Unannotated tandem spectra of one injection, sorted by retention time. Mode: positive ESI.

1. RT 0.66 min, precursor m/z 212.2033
98.1144 0.25
118.0393 0.11
136.1443 0.81
141.0625 0.14
150.1508 1.00
178.1676 0.40
194.2113 0.55
195.1094 0.10

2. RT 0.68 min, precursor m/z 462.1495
194.0822 0.04
229.1418 0.04
235.1972 0.06
291.3433 0.05
310.6871 0.03
399.1407 0.07
402.1546 0.03
403.2837 0.11
405.2947 0.05
419.0041 0.05
443.3689 0.17
445.0478 1.00

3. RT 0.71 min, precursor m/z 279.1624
111.1087 0.09
115.0489 0.03
123.0356 0.10
133.0733 0.04
137.1173 0.12
148.9990 0.39
167.0992 0.06
169.1584 0.06
177.2263 0.09
191.1784 0.05
195.1497 0.13
197.2150 0.17
204.0165 0.09
205.0849 1.00
209.1395 0.16
219.1794 0.05
221.1151 0.21
223.1644 0.05
243.2110 0.48
261.2924 0.15

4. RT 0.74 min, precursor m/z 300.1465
74.0953 0.16
95.0926 0.03
110.9942 0.05
167.1445 0.16
195.1154 0.05
198.9361 0.07
237.1349 0.33
241.0193 0.05
242.2285 0.10
258.9231 0.11
265.3267 0.15
271.1978 0.40
273.2521 0.09
282.2870 0.71
283.2372 1.00

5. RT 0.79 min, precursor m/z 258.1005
126.0767 0.02
138.1003 0.02
171.8964 0.02
258.0972 1.00

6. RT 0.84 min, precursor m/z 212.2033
85.0815 0.06
122.0835 0.32
126.1603 0.13
130.0303 0.14
136.1072 0.69
140.1670 0.36
153.1828 0.25
154.0841 0.66
155.0957 0.05
177.2198 0.17
179.2143 0.69
194.1805 1.00
195.0762 0.16

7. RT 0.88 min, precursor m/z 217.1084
155.1233 0.80
158.0220 0.08
173.1077 0.68
175.0891 0.09
176.0432 0.15
189.1169 0.04
199.1324 1.00

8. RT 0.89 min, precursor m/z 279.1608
71.0099 0.07
121.1156 0.11
122.9724 0.11
125.0687 0.20
135.0914 0.10
137.1129 0.66
149.0968 0.46
164.1908 0.13
175.1322 0.04
195.1120 0.20
203.9106 0.05
205.0984 1.00
220.9034 0.15
243.2489 0.27
251.2053 0.17
261.2869 0.60

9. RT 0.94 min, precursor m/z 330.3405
127.8666 0.01
133.9858 0.01
168.8439 0.01
186.0581 0.01
218.7811 0.01
232.8807 0.01
248.1743 0.01
267.1752 0.01
269.2683 0.01
323.9910 0.02
330.3379 1.00

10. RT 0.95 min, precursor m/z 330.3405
82.9984 0.17
96.0903 0.03
158.1798 0.07
175.0996 0.16
186.1588 0.09
227.9763 0.19
253.0262 0.31
254.0168 0.18
254.9960 0.16
269.3207 1.00
280.1228 0.03
295.2656 0.08
300.2790 0.12
302.8466 0.08
312.3308 0.07
313.2184 0.53

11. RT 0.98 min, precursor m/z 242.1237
72.0831 0.05
80.9388 0.05
88.0331 0.05
137.1639 0.07
182.0748 0.12
185.1699 0.13
200.1006 0.15
224.1673 0.78
225.2718 1.00
227.0355 0.05

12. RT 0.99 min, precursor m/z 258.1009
101.9819 0.02
132.1219 0.02
156.1644 0.02
187.2023 0.02
258.0970 1.00

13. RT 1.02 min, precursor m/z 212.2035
136.1359 1.00
140.0990 0.42
165.8745 0.20
171.1456 0.10
178.2055 0.11
194.1409 0.72
200.0189 0.17

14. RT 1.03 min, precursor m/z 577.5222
135.0982 0.49
149.1629 0.10
177.1991 0.12
264.2847 0.06
265.2944 1.00
266.1855 0.09
267.3141 0.07
277.3355 0.07
307.2564 0.07
321.3307 0.13
389.7760 0.07
401.0284 0.10
419.7105 0.18
491.8541 0.10
495.9660 0.14
503.3541 0.11
517.1960 0.15
517.9955 0.10
519.3513 0.21
533.3842 0.08
559.5440 0.27
561.0201 0.15

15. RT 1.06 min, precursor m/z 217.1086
111.0628 0.23
118.1464 0.05
129.1025 0.11
155.1150 0.38
159.1970 0.10
173.1837 0.29
199.1747 1.00

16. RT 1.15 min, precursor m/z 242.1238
81.0816 0.20
142.0722 0.89
180.2054 0.26
182.0713 0.23
207.0988 0.92
214.1859 0.09
224.1886 1.00

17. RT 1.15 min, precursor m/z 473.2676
140.9913 0.70
171.0578 0.29
175.1079 0.34
236.7793 0.84
267.1835 0.13
318.9790 0.30
327.1756 0.26
357.3262 0.31
368.9189 0.11
371.1667 0.43
372.1964 0.78
377.8639 0.48
387.9397 0.53
391.0699 0.38
399.3069 0.55
404.7844 0.24
414.3417 0.13
417.6920 0.29
426.9615 0.09
441.6779 0.27
443.3219 1.00
455.3803 0.37

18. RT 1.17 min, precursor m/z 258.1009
94.0987 0.02
130.0636 0.02
171.9503 0.02
174.7954 0.02
258.0976 1.00

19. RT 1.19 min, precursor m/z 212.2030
70.9184 0.05
86.1203 0.10
96.9892 0.12
124.0055 0.04
136.0941 0.12
138.1370 0.25
140.1536 0.32
141.1824 0.12
150.1237 0.33
154.1966 0.38
155.1298 0.13
168.0759 0.05
169.1854 0.11
194.1140 0.84
195.1083 1.00

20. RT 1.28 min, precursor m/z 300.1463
129.0589 0.08
186.1789 0.05
241.2516 0.09
253.2514 0.04
254.3002 0.05
269.3104 0.19
281.2227 0.06
283.2429 1.00

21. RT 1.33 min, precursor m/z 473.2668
255.3064 0.09
295.1759 0.32
297.0970 0.25
312.1380 0.06
317.9138 0.10
330.8408 0.26
339.3550 0.27
341.2969 0.05
358.3535 0.26
368.4144 0.08
388.1288 0.15
391.1799 0.57
392.3177 0.05
399.2163 0.09
413.3265 1.00
415.3254 0.10
429.0102 0.38
431.3721 0.40
437.3191 0.19
455.4160 0.72
456.3192 0.45
465.1341 0.10

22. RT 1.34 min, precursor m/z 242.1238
116.8493 0.01
157.8018 0.01
159.1203 0.01
183.8744 0.01
188.7771 0.01
192.9445 0.01
222.1968 0.01
228.9473 0.02
242.1220 1.00

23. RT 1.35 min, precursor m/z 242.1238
72.0790 0.14
143.1573 0.05
225.2769 1.00

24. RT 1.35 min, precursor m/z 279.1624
99.1364 0.07
123.0848 0.05
125.0792 0.06
127.0961 0.05
140.1687 0.05
141.0107 0.14
149.0383 0.32
167.2143 0.06
191.0862 0.06
203.1654 0.09
205.0861 1.00
209.1726 0.08
218.9395 0.09
221.0031 0.05
237.2933 0.16
251.2584 0.04
261.2986 0.55
262.1270 0.05

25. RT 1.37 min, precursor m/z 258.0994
171.0499 0.02
216.1259 0.02
258.0972 1.00

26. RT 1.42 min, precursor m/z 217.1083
111.1234 0.19
155.1833 1.00
158.2054 0.07
173.0617 0.68
199.2074 0.60

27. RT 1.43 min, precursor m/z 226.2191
122.0990 0.17
137.1522 0.22
150.1823 0.43
155.1779 0.11
156.1405 0.08
178.1997 0.04
180.2116 0.13
181.1355 0.16
194.2452 0.29
208.1187 1.00
208.9233 0.78

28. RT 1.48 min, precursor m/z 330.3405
115.0043 0.01
119.8614 0.01
126.0733 0.01
171.0274 0.01
186.0591 0.01
217.0589 0.01
269.2681 0.02
330.3381 1.00

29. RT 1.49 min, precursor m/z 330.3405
73.1029 0.25
118.9014 0.10
137.1568 0.19
161.1407 0.17
175.0724 0.12
186.0851 0.33
211.2082 0.26
232.2669 0.26
238.3024 0.13
245.0155 0.42
248.0604 0.07
248.9993 0.59
252.0030 0.13
252.9807 0.18
254.0447 1.00
255.0874 0.09
256.3233 0.72
263.1775 0.06
277.1333 0.06
286.0756 0.27
288.2980 0.54
313.2372 0.66

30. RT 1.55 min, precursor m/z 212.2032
88.0816 0.31
124.1122 1.00
127.1616 0.27
136.1140 0.18
152.1215 0.25
153.1892 0.29
179.1224 0.40
180.1658 0.29
185.2213 0.25
195.1709 0.46

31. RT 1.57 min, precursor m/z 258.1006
126.0648 0.01
225.0348 0.02
241.8914 0.02
254.0619 0.02
258.0974 1.00

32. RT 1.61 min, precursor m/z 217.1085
111.1171 0.05
143.0840 0.09
155.1497 0.68
173.1820 0.79
199.1028 1.00

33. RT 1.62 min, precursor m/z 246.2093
138.2148 0.08
171.0742 0.06
200.1129 0.46
228.4550 1.00
229.2715 0.76
235.5452 0.03

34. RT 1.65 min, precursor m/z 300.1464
99.0954 0.04
108.0271 0.04
169.0523 0.03
199.1825 0.46
212.2449 0.17
215.0483 0.04
239.9124 0.06
241.1806 0.32
263.9843 0.21
282.2958 1.00
283.3019 0.74

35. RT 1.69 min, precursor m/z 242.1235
168.8366 0.07
174.1515 0.03
182.1564 0.06
196.1048 0.04
207.1555 0.08
224.1653 1.00
225.1720 0.67

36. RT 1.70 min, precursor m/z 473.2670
214.0513 0.27
247.2534 0.38
249.2006 0.32
267.2934 0.60
323.0303 0.56
334.0053 0.06
357.2238 0.21
383.1901 0.33
387.9287 0.55
389.1711 0.17
390.9755 0.15
391.7039 0.39
397.2744 0.51
411.1852 0.16
415.4554 0.60
418.8309 0.13
438.3566 0.26
441.3061 0.28
442.5174 0.28
455.0632 1.00
456.0450 0.33

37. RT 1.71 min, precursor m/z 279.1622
133.1486 0.80
136.1204 0.83
220.9709 1.00

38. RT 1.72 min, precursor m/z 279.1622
123.0889 0.11
149.1024 0.19
163.0626 0.15
167.0656 0.14
181.2000 0.07
195.1085 0.08
197.1436 0.24
205.1682 0.32
217.2694 0.13
221.0168 0.41
222.0950 0.15
223.2716 0.10
233.1416 0.10
243.1286 0.10
261.2668 1.00
262.1564 0.13

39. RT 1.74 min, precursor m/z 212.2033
135.9825 1.00
138.1432 0.19
140.9677 0.19
152.1441 0.30
178.1598 0.14
179.1484 0.05
180.1784 0.10
194.2485 0.17
195.2179 0.43

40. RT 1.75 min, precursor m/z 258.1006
113.1276 0.01
118.9897 0.02
156.8751 0.02
158.1190 0.01
180.1044 0.01
195.0364 0.02
258.0977 1.00

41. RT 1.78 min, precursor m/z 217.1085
83.1129 0.11
85.0781 0.08
110.9946 0.13
144.0255 0.19
155.1130 1.00
173.1842 1.00
199.0750 0.41

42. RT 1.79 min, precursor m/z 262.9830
86.0833 0.06
105.1256 0.32
161.2049 0.05
180.9349 0.08
193.2386 0.08
231.2266 0.04
245.2553 1.00
246.1786 0.20

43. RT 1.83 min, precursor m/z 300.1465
155.1772 0.10
171.0889 0.04
239.1711 0.10
240.2803 0.13
247.1978 0.16
272.2065 0.13
283.2716 1.00

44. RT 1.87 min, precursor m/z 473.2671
207.1427 0.46
235.2138 0.08
239.2193 0.11
289.2361 0.11
325.1828 0.09
357.2302 0.10
387.2159 0.37
391.1076 0.50
392.6637 0.31
397.4006 0.13
399.2532 0.48
401.0930 0.30
410.1298 0.15
413.2096 0.05
415.3488 0.21
429.0923 0.14
430.2084 0.17
443.4457 0.43
445.4260 0.45
450.7580 0.27
455.3289 1.00

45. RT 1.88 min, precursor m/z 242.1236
59.0011 0.04
81.0616 0.33
151.1451 0.03
155.1910 0.09
206.2180 0.09
207.0849 0.05
223.1399 0.03
225.2624 1.00

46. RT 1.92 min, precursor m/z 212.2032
136.1415 0.78
137.1736 0.19
166.1306 0.36
194.1241 0.07
195.2263 1.00

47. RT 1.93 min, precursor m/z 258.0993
140.9864 0.02
185.9827 0.02
185.9975 0.02
212.8932 0.02
237.9086 0.02
249.2184 0.02
258.0972 1.00

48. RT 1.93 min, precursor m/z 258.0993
143.0844 0.17
170.1668 0.11
173.1748 0.20
230.0757 0.32
241.0403 0.70
243.2524 1.00

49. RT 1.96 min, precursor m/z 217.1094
155.1597 0.40
161.2046 0.08
173.1371 1.00
176.1334 0.05
199.0056 0.96

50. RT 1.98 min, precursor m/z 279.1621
125.1681 0.17
141.0565 0.41
149.0912 1.00
161.1651 0.08
167.1695 0.09
187.1468 0.13
199.1417 0.11
204.9416 0.59
220.1785 0.10
221.0390 0.04
223.2356 0.12
233.2947 0.33
243.2827 0.06
261.2821 0.89
262.3108 0.13

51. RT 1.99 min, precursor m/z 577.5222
121.0849 0.13
135.1731 0.17
137.0637 0.15
149.1644 0.19
239.2648 0.94
265.3172 1.00
291.3071 0.22
293.3172 0.18
307.0345 0.17
321.3996 0.14
341.3659 0.23
347.4177 0.15
479.4426 0.12
509.3977 0.34
519.0968 0.18
533.4128 0.11
534.2661 0.15
542.5137 0.16
548.0215 0.21
559.0031 0.14
560.3342 0.17
569.0225 0.21

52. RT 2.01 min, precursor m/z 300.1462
81.0206 0.06
85.0818 0.08
101.0644 0.24
127.0425 0.06
142.0771 0.19
222.1388 0.12
225.0847 0.32
254.3056 0.03
256.2709 0.06
273.2679 0.09
281.1746 0.09
282.2846 1.00
283.1563 0.79
284.1227 0.17

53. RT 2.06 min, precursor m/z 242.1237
80.9404 0.06
109.1313 0.06
128.0905 0.12
156.0106 0.06
168.1676 0.06
184.1595 0.13
198.0177 0.21
206.0395 0.11
224.2185 0.51
225.2001 1.00

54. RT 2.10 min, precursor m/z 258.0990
142.1593 0.03
187.0764 0.02
258.0973 1.00

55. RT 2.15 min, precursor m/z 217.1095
111.0657 0.10
129.1392 0.22
130.1293 0.11
143.0372 0.14
155.0536 1.00
158.1739 0.05
173.1514 0.82
176.0411 0.10
189.1593 0.07

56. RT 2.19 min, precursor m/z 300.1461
99.1144 0.06
110.9780 0.06
112.9834 0.08
123.0871 0.09
167.0805 0.09
196.0948 0.11
224.2605 0.17
236.1161 0.11
239.1272 0.10
254.2653 0.14
268.2291 0.85
269.3094 0.05
282.2636 1.00
283.2276 0.53

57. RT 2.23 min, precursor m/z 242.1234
137.1048 0.06
168.0831 0.04
181.8998 0.07
195.9776 0.21
197.1604 0.06
206.0882 0.25
207.0590 0.14
210.1254 0.06
224.2051 1.00
225.2229 0.84

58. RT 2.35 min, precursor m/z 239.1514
107.0710 0.05
133.0660 0.06
133.0865 1.00
151.0621 0.04
151.0760 0.03
151.0969 0.10
177.1133 0.11
195.1236 0.06
239.1477 0.21

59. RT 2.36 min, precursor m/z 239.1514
89.0318 0.73
107.1474 0.12
133.0176 1.00
135.1156 0.04
151.0427 0.45
177.0631 0.35
195.1601 0.09
221.1351 0.18

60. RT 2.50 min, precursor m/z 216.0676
71.9904 0.09
85.1068 0.06
128.0471 0.60
134.0318 0.08
142.9890 0.08
154.0866 0.07
154.9511 0.12
156.1192 0.07
183.2377 0.08
184.1974 0.04
187.0985 0.08
188.1944 0.04
198.1811 1.00
199.0957 0.26

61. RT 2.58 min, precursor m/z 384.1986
189.2204 0.04
194.0665 0.04
234.1755 0.03
243.2192 0.05
253.2824 0.04
256.2767 0.03
307.1114 0.05
310.1292 0.03
316.1882 0.03
324.2800 0.07
326.2653 0.11
349.2794 0.08
362.3692 0.03
365.3459 0.03
366.2783 0.29
367.3205 1.00
375.3341 0.04

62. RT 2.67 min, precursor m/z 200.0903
91.0267 0.62
138.1400 0.13
139.9929 1.00
171.0288 0.95

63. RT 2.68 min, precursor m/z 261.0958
108.9232 0.04
129.0713 0.25
131.9212 0.05
133.0818 0.20
155.0396 1.00
160.1421 0.04
162.1682 0.05
172.2122 0.21
173.1276 0.71
175.0744 0.11
199.1599 0.13
214.0978 0.09
217.1892 0.35
223.2430 0.05
242.2481 0.07
243.1754 0.76

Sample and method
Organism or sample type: Homo sapiens
MS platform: LTQ Orbitrap Velos
Preparation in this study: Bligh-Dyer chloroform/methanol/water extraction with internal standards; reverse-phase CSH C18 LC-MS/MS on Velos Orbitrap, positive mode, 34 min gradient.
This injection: strain: HEK293T; time: 48 h; material: cells; treatment: viral protein orf9b plasmid
Title: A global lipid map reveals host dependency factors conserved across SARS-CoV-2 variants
